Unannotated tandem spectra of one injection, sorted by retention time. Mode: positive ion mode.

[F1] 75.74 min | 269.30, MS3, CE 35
(135.1578,27%)
(156.6508,26%)
(185.0339,42%)
(199.2484,34%)
(212.9444,42%)
(213.7559,22%)
(227.4151,100%)

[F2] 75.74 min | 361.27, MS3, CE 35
(123.0737,5%)
(132.9908,4%)
(144.9995,4%)
(159.3375,4%)
(161.1362,6%)
(171.0835,10%)
(173.1713,5%)
(185.1460,4%)
(187.2465,11%)
(189.0298,4%)
(191.1041,7%)
(197.2960,9%)
(199.2565,9%)
(203.1472,41%)
(213.1843,7%)
(227.2414,6%)
(229.3618,3%)
(241.2395,3%)
(243.3927,5%)
(269.2624,100%)
(287.2958,24%)
(302.0957,3%)

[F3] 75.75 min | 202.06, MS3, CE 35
(115.1406,2%)
(115.9070,16%)
(128.1751,2%)
(143.0749,11%)
(144.0402,64%)
(145.8340,1%)
(158.8884,4%)
(160.0361,16%)
(171.0083,11%)
(172.0458,100%)
(173.3040,6%)
(174.0329,65%)

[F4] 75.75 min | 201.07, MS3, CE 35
(114.9920,10%)
(116.8534,4%)
(143.0142,40%)
(158.8963,24%)
(171.0623,100%)
(171.9227,3%)
(172.9717,18%)

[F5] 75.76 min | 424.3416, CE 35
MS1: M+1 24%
(132.9945,6%)
(147.1736,12%)
(149.0218,6%)
(160.9786,42%)
(163.1719,7%)
(165.0476,6%)
(179.0606,7%)
(180.9576,12%)
(189.1115,16%)
(203.2137,9%)
(245.2810,100%)
(255.0547,10%)
(263.2300,46%)
(267.0258,14%)
(281.1489,20%)
(283.2788,6%)
(294.9550,19%)
(309.2859,25%)
(323.2951,9%)
(348.3955,7%)
(365.1246,6%)
(393.4198,14%)

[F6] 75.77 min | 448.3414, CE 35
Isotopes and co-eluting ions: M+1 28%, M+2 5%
(147.0122,28%)
(149.1629,19%)
(157.0258,38%)
(161.1447,26%)
(171.1245,46%)
(175.0834,38%)
(185.1506,38%)
(189.1522,23%)
(199.1908,25%)
(203.1027,51%)
(243.2609,17%)
(245.3021,71%)
(259.3234,19%)
(269.3222,100%)
(287.2863,21%)
(288.2474,17%)
(305.2454,47%)
(306.2493,19%)
(319.1837,17%)
(389.2799,44%)
(390.4706,18%)
(431.0536,17%)

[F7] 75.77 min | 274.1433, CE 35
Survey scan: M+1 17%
(134.9922,14%)
(136.0252,7%)
(144.9955,2%)
(146.1271,2%)
(173.0814,3%)
(174.1335,4%)
(175.0414,3%)
(176.0503,4%)
(201.0503,100%)
(202.0387,98%)
(206.0665,1%)
(219.1924,1%)
(257.2125,2%)

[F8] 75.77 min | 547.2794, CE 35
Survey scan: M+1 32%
(201.0646,9%)
(274.2461,100%)
(308.0810,5%)
(330.9845,3%)
(345.1915,3%)
(354.3397,5%)
(415.6591,5%)
(433.3065,2%)
(459.2263,5%)
(462.2356,3%)
(468.2418,2%)
(473.2737,4%)
(487.4492,6%)
(505.2399,4%)
(508.9263,3%)
(510.5706,3%)
(515.3326,2%)
(524.2772,3%)
(528.4936,4%)
(529.2119,7%)
(530.2124,3%)
(531.3560,5%)

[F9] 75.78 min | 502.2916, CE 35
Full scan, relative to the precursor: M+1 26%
(203.2158,1%)
(269.3282,3%)
(361.3076,100%)
(483.4876,2%)
(484.2285,8%)

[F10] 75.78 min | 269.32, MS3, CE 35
(129.0229,11%)
(144.8755,29%)
(157.1181,10%)
(158.8232,22%)
(171.1689,100%)
(173.0567,42%)
(185.0992,63%)
(199.0938,69%)
(211.1715,6%)
(213.2395,24%)
(227.0203,16%)
(241.3302,6%)

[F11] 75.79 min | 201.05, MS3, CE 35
(81.1004,9%)
(115.0408,13%)
(115.8724,4%)
(143.0934,100%)
(159.3065,10%)
(171.0085,91%)
(172.1796,17%)
(173.1035,59%)
(174.3237,3%)

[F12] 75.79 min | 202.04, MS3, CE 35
(67.1045,3%)
(115.0378,3%)
(115.9512,11%)
(117.9492,2%)
(132.1328,2%)
(143.9233,41%)
(146.1816,3%)
(159.9737,15%)
(170.9110,3%)
(172.0572,100%)
(172.9711,5%)
(174.0027,70%)

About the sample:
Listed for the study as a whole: food metagenome, blank sample
Instrument: LTQ-FT (Thermo Fisher Scientific)
Sample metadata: organism: food metagenome; food: Pork sausage Vienna
Dataset: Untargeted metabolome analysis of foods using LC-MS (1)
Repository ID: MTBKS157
